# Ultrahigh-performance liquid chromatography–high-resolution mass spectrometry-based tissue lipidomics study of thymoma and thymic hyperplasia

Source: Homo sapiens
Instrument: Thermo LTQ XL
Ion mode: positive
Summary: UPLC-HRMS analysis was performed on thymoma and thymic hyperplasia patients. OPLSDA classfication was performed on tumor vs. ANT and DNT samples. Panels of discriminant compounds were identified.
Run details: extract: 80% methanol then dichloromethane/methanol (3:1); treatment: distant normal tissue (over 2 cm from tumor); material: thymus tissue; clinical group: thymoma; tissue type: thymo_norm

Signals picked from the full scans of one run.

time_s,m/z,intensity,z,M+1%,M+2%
350,212.150,4.0e3,-,-,-
350,393.290,3.0e3,-,-,-
350,426.321,2.8e3,-,-,-
351,808.586,9.6e3,-,-,-
351,198.117,9.3e3,-,-,-
352,384.336,1.4e4,1,37,-
352,146.081,4.1e3,-,-,-
352,168.016,2.9e3,-,-,-
353,744.551,9.5e3,1,44,-
353,714.505,4.2e3,-,-,-
353,740.532,3.2e3,-,-,-
354,492.549,3.0e4,1,29,-
354,535.398,2.9e3,-,-,-
355,764.556,5.9e3,-,-,-
355,808.596,4.2e3,-,-,-
355,137.107,3.4e3,-,-,-
355,115.086,3.1e3,-,-,-
356,809.588,4.1e3,-,-,-
356,360.362,3.9e3,-,-,-
356,380.316,3.9e3,-,-,-
356,1024.678,3.4e3,1,71,-
356,118.122,3.2e3,-,-,-
356,1199.772,2.9e3,-,-,-
356,192.138,2.9e3,-,-,-
357,338.321,5.0e3,-,-,-
357,453.387,4.0e3,-,-,-
358,554.476,4.0e3,-,-,-
358,555.480,2.8e3,-,-,-
359,832.583,1.9e4,1,50,14
359,384.371,4.8e3,-,-,-
359,429.445,4.0e3,-,-,-
360,485.466,7.9e3,-,-,-
360,102.130,4.5e3,-,-,-
361,385.363,3.3e3,-,-,-
361,384.310,3.1e3,-,-,-
361,144.065,2.7e3,-,-,-
363,510.487,2.0e4,1,31,-
363,198.118,9.1e3,-,-,-
363,431.391,4.3e3,-,-,-
364,178.037,3.5e3,-,-,-
365,199.982,6.3e3,-,-,-
365,770.569,3.8e3,-,-,-
366,429.437,4.4e3,-,-,-
366,384.393,2.7e3,-,-,-
367,703.540,3.9e3,-,-,-
367,430.372,3.6e3,-,-,-
367,966.232,3.0e3,-,-,-
369,384.364,6.1e3,-,-,-
369,725.554,4.6e3,-,-,-
369,767.577,3.3e3,-,-,-
370,401.373,4.4e3,-,-,-
371,384.328,6.9e3,-,-,-
371,199.983,6.0e3,-,-,-
371,863.889,4.4e3,1,52,-
371,272.222,4.4e3,-,-,-
371,773.537,3.5e3,-,-,-
372,740.557,9.4e3,1,39,-
372,766.572,7.3e3,-,-,-
372,429.383,4.8e3,-,-,-
372,429.441,4.2e3,-,-,-
372,455.420,3.4e3,-,-,-
372,384.386,3.1e3,-,-,-
372,744.561,3.0e3,-,-,-
372,725.565,3.0e3,-,-,-
372,516.424,2.8e3,-,-,-
373,151.062,4.8e3,-,-,-
374,384.336,1.4e4,-,-,-
374,703.603,7.6e3,1,40,-
374,703.555,6.8e3,-,-,-
374,703.547,5.3e3,1,45,-
374,105.069,3.0e3,-,-,-
375,429.417,8.5e3,-,-,-
375,581.560,6.7e3,1,50,-
375,141.113,6.5e3,-,-,-
375,139.050,4.1e3,-,-,-
375,117.138,3.2e3,-,-,-
376,764.521,1.1e4,1,65,14
376,429.391,7.0e3,-,-,-
377,198.116,8.4e3,-,-,-
377,338.330,7.7e3,-,-,-
377,385.340,5.9e3,-,-,-
377,518.490,3.5e3,-,-,-
377,181.102,3.1e3,-,-,-
378,799.931,3.6e3,-,-,-
379,734.559,1.5e4,-,-,-
379,286.238,4.2e3,-,-,-
380,723.513,5.6e3,-,-,-
380,384.324,4.7e3,-,-,-
380,296.186,3.4e3,-,-,-
382,729.589,8.5e3,1,51,-
382,199.983,6.4e3,-,-,-
383,722.510,1.1e4,-,-,-
383,790.535,5.6e3,-,-,-
383,429.435,5.0e3,-,-,-
383,495.568,4.0e3,-,-,-
384,748.526,6.7e3,-,-,-
384,804.550,3.4e3,-,-,-
384,770.569,2.9e3,-,-,-
385,384.336,1.3e4,-,-,-
385,429.440,5.2e3,-,-,-
386,904.589,2.9e3,-,-,-
387,133.105,4.8e3,-,-,-
387,157.134,3.5e3,-,-,-
388,115.086,4.2e3,-,-,-
388,749.529,3.6e3,-,-,-
389,385.360,5.0e3,-,-,-
390,384.384,3.0e3,-,-,-
391,790.572,1.3e4,-,-,-
391,102.130,6.7e3,-,-,-
391,199.979,5.7e3,-,-,-
391,538.517,4.8e3,1,48,-
391,537.169,3.5e3,-,-,-
391,330.264,2.9e3,-,-,-
392,966.228,3.0e3,-,-,-
393,429.376,9.1e3,-,-,-
393,518.564,4.3e3,-,-,-
394,791.576,6.2e3,-,-,-
394,385.362,3.0e3,-,-,-
395,338.334,3.9e3,-,-,-
396,606.508,3.3e3,-,-,-
396,178.159,2.8e3,-,-,-
397,198.111,9.6e3,-,-,-
397,724.527,5.9e3,1,58,-
397,429.445,4.8e3,-,-,-
397,229.199,4.0e3,-,-,-
397,384.379,2.8e3,-,-,-
397,130.122,2.7e3,-,-,-
398,698.511,1.2e4,1,30,-
399,758.538,2.5e4,1,50,17
400,758.599,3.8e4,1,43,12
400,758.545,2.9e4,1,60,15
400,758.644,1.3e4,1,44,-
400,759.613,1.0e4,1,45,-
400,758.496,8.6e3,1,58,-
400,398.761,8.6e3,2,53,-
400,758.675,7.9e3,-,-,-
400,789.667,6.1e3,1,36,-
400,874.536,5.2e3,1,83,-
400,780.644,3.0e3,-,-,-
401,198.114,1.1e4,-,-,-
401,429.396,1.0e4,-,-,-
401,834.599,9.8e3,1,49,-
401,100.112,7.6e3,-,-,-
401,338.323,4.2e3,-,-,-
401,189.896,3.5e3,-,-,-
402,189.645,7.8e3,-,-,-
402,768.689,5.5e3,-,-,-
402,273.494,4.2e3,-,-,-
402,826.544,3.4e3,-,-,-
402,836.542,2.9e3,-,-,-
403,780.549,2.2e4,1,41,-
403,338.329,6.7e3,-,-,-
403,842.520,5.9e3,-,-,-
403,759.523,5.4e3,-,-,-
403,572.441,4.7e3,-,-,-
404,758.608,2.2e4,-,-,-
404,758.468,7.6e3,-,-,-
404,799.921,3.9e3,-,-,-
404,186.149,3.5e3,-,-,-
405,758.527,1.3e4,1,49,-
405,758.626,9.7e3,1,64,-
405,384.331,7.5e3,-,-,-
405,758.665,6.3e3,-,-,-
405,796.522,5.0e3,-,-,-
405,758.456,4.5e3,-,-,-
405,807.569,3.8e3,-,-,-
405,784.534,3.7e3,-,-,-
405,1046.792,3.6e3,-,-,-
405,784.520,3.4e3,-,-,-
405,429.366,3.3e3,-,-,-
406,199.982,6.8e3,-,-,-
406,284.295,3.0e3,-,-,-
406,742.575,2.8e3,-,-,-
407,740.522,3.6e4,1,41,-
407,384.337,1.6e4,-,-,-
407,767.685,1.1e4,-,-,-
407,429.421,7.7e3,-,-,-
407,966.268,3.7e3,-,-,-
408,384.356,1.3e4,1,24,-
408,102.126,9.9e3,-,-,-
408,429.392,9.5e3,-,-,-
408,199.985,7.2e3,-,-,-
408,552.432,3.0e3,-,-,-
408,413.381,2.9e3,-,-,-
408,411.769,2.9e3,-,-,-
408,190.105,2.7e3,-,-,-
409,429.448,4.6e3,-,-,-
409,284.331,4.0e3,-,-,-
409,428.390,3.5e3,-,-,-
409,538.519,3.1e3,-,-,-
409,445.399,2.8e3,-,-,-
409,523.599,2.7e3,-,-,-
410,137.071,3.7e3,-,-,-
410,520.580,3.1e3,-,-,-
411,338.321,4.0e3,-,-,-
411,151.096,3.9e3,-,-,-
411,429.383,3.7e3,-,-,-
411,146.117,3.5e3,-,-,-
411,232.049,3.5e3,-,-,-
412,705.590,4.0e4,1,35,-
412,766.537,2.2e4,1,49,10
412,522.595,6.9e3,-,-,-
412,384.369,4.6e3,-,-,-
412,161.107,3.6e3,-,-,-
412,793.591,2.8e3,-,-,-
412,115.086,2.7e3,-,-,-
413,632.523,1.8e4,1,33,11
413,344.228,3.4e3,-,-,-
413,401.410,3.2e3,-,-,-
414,660.555,5.6e3,1,43,-
414,338.328,5.2e3,-,-,-
414,139.123,4.4e3,-,-,-
414,784.642,2.7e3,-,-,-
416,429.417,1.0e4,-,-,-
416,429.426,3.5e3,-,-,-
417,904.590,2.2e4,1,44,-
418,818.604,4.5e3,1,56,-
419,201.008,2.7e3,-,-,-
420,524.502,7.7e3,1,43,-
420,338.331,7.2e3,-,-,-
420,158.118,3.1e3,-,-,-
420,471.415,2.9e3,-,-,-
420,174.112,2.7e3,-,-,-
421,690.541,3.6e3,1,69,-
421,432.239,3.0e3,-,-,-
422,198.113,9.6e3,-,-,-
422,1159.018,4.0e3,-,-,-
422,409.017,3.1e3,-,-,-
422,229.199,2.8e3,-,-,-
423,1157.012,9.7e3,-,-,-
423,766.549,3.8e3,-,-,-
424,884.841,8.3e3,1,56,-
424,785.609,5.8e3,-,-,-
424,429.469,4.8e3,-,-,-
424,429.375,4.1e3,-,-,-
424,123.643,3.1e3,-,-,-
424,792.555,2.9e3,-,-,-
424,618.433,2.8e3,-,-,-
425,799.909,4.1e3,-,-,-
425,758.494,3.3e3,-,-,-
425,384.382,3.2e3,-,-,-
425,124.039,2.8e3,-,-,-
425,384.376,2.8e3,-,-,-
426,494.589,7.8e3,-,-,-
426,1158.015,6.9e3,-,-,-
426,494.597,5.1e3,-,-,-
426,831.898,4.7e3,1,54,-
426,279.094,3.2e3,-,-,-
426,772.716,3.0e3,1,70,-
427,720.553,2.1e4,1,46,-
427,494.554,9.6e3,-,-,-
428,494.550,1.2e4,1,38,-
428,717.560,5.9e3,-,-,-
428,780.643,3.1e3,-,-,-
429,429.393,8.3e3,-,-,-
429,717.589,8.0e3,1,38,-
429,157.134,3.3e3,-,-,-
429,286.238,3.1e3,-,-,-
430,774.542,2.0e4,1,43,15
430,300.202,3.1e3,-,-,-
431,716.557,1.3e4,-,-,-
431,199.980,4.8e3,-,-,-
431,453.387,3.5e3,-,-,-
431,812.542,3.4e3,-,-,-
432,784.629,3.6e3,-,-,-
432,966.280,3.2e3,-,-,-
432,117.138,3.2e3,-,-,-
433,682.538,6.8e3,1,46,-
433,811.613,5.9e3,-,-,-
433,762.527,3.6e3,-,-,-
433,323.176,3.1e3,-,-,-
433,471.451,2.8e3,-,-,-
434,792.589,2.6e4,1,56,15
434,198.119,7.1e3,-,-,-
434,212.149,4.6e3,-,-,-
435,205.086,4.4e3,-,-,-
435,384.322,4.1e3,-,-,-
435,139.058,3.5e3,-,-,-
435,428.392,2.9e3,-,-,-
436,384.361,1.2e4,-,-,-
436,758.529,4.3e3,-,-,-
436,151.062,2.8e3,-,-,-
436,302.306,2.7e3,-,-,-
437,438.466,1.8e4,1,19,-
437,385.342,5.1e3,-,-,-
437,663.457,4.9e3,-,-,-
437,339.336,4.4e3,-,-,-
437,178.037,3.2e3,-,-,-
437,137.107,2.7e3,-,-,-
438,810.599,2.7e4,1,48,13
438,796.583,7.4e3,1,58,-
438,172.133,5.8e3,-,-,-
438,338.324,4.1e3,-,-,-
438,429.366,3.7e3,-,-,-
438,966.319,3.6e3,-,-,-
439,746.568,1.9e4,1,35,15
439,384.367,5.1e3,-,-,-
439,385.361,4.0e3,-,-,-
439,799.915,3.9e3,-,-,-
439,610.212,3.6e3,-,-,-
439,136.061,3.4e3,-,-,-
440,199.981,5.8e3,-,-,-
441,818.604,4.1e3,-,-,-
441,355.368,3.3e3,-,-,-
442,384.337,1.4e4,-,-,-
442,611.170,4.4e3,-,-,-
442,312.017,3.6e3,-,-,-
442,128.070,3.6e3,-,-,-
443,568.566,2.5e4,1,29,-
443,610.206,5.0e3,-,-,-
443,113.071,4.0e3,-,-,-
443,612.201,3.8e3,-,-,-
443,145.017,3.2e3,-,-,-
443,488.393,2.8e3,-,-,-
444,237.112,5.6e3,-,-,-
444,781.637,3.7e3,-,-,-
445,199.981,7.0e3,-,-,-
445,429.367,3.9e3,-,-,-
445,610.158,3.5e3,-,-,-
445,129.102,3.2e3,-,-,-
446,614.187,5.6e3,-,-,-
446,118.122,3.3e3,-,-,-
446,384.315,3.1e3,-,-,-
446,618.457,2.7e3,-,-,-
447,429.490,4.1e3,-,-,-
448,189.097,1.0e4,-,-,-
448,718.574,3.4e3,-,-,-
448,808.597,3.0e3,-,-,-
448,770.607,2.8e3,-,-,-
449,383.335,3.5e3,-,-,-
450,764.554,3.8e3,1,54,-
450,531.498,3.6e3,2,68,-
451,429.395,1.2e4,-,-,-
451,966.363,3.7e3,-,-,-
452,788.541,1.7e4,1,43,-
452,384.372,6.1e3,-,-,-
452,384.322,4.1e3,-,-,-
452,384.329,4.0e3,-,-,-
452,429.431,3.3e3,-,-,-
453,385.359,4.6e3,-,-,-
454,429.419,9.0e3,-,-,-
454,384.365,5.2e3,-,-,-
454,160.181,4.2e3,-,-,-
454,429.239,3.2e3,-,-,-
455,742.551,1.1e4,1,59,-
456,429.375,3.5e3,-,-,-
456,178.159,3.1e3,-,-,-
456,218.060,3.0e3,-,-,-
456,430.398,2.9e3,-,-,-
457,522.523,9.2e3,1,39,-
457,338.328,7.1e3,-,-,-
457,384.326,4.9e3,-,-,-
458,520.580,2.3e4,-,-,-
458,429.434,3.0e3,-,-,-
458,241.602,2.8e3,-,-,-
458,344.228,2.7e3,-,-,-
458,144.065,2.7e3,-,-,-
459,455.420,3.9e3,-,-,-
459,157.134,3.5e3,-,-,-
459,764.563,2.7e3,-,-,-
460,384.328,4.3e3,-,-,-
460,594.580,3.2e3,-,-,-
460,168.016,2.9e3,-,-,-
461,772.584,4.0e4,1,44,10
461,429.512,4.4e3,-,-,-
461,429.367,3.3e3,-,-,-
462,508.581,2.9e4,1,32,-
462,674.510,6.2e3,1,42,-
462,746.509,4.6e3,-,-,-
462,429.377,3.1e3,-,-,-
462,181.101,2.8e3,-,-,-
462,209.096,2.7e3,-,-,-
463,429.423,5.4e3,-,-,-
464,131.118,4.9e3,-,-,-
464,380.316,3.0e3,-,-,-
465,198.113,1.0e4,-,-,-
465,199.978,6.2e3,-,-,-
465,339.330,3.3e3,-,-,-
465,384.381,3.2e3,-,-,-
466,709.497,3.7e3,-,-,-
466,660.640,3.4e3,-,-,-
466,1171.028,3.3e3,1,74,-
467,708.544,6.8e3,-,-,-
467,722.499,5.1e3,1,54,66
467,1183.027,4.7e3,1,66,-
467,721.506,3.2e3,-,-,-
467,905.592,3.1e3,-,-,-
468,764.573,2.4e4,1,45,-
468,685.434,1.7e4,1,44,-
468,731.489,1.1e4,1,45,-
468,1157.010,8.1e3,1,70,31
468,521.583,7.1e3,-,-,-
468,607.373,5.1e3,-,-,-
468,551.307,4.6e3,-,-,-
468,1068.776,4.2e3,1,79,-
468,734.525,3.9e3,-,-,-
468,338.322,3.8e3,-,-,-
468,966.423,3.8e3,-,-,-
468,147.055,3.3e3,-,-,-
468,158.118,3.1e3,-,-,-
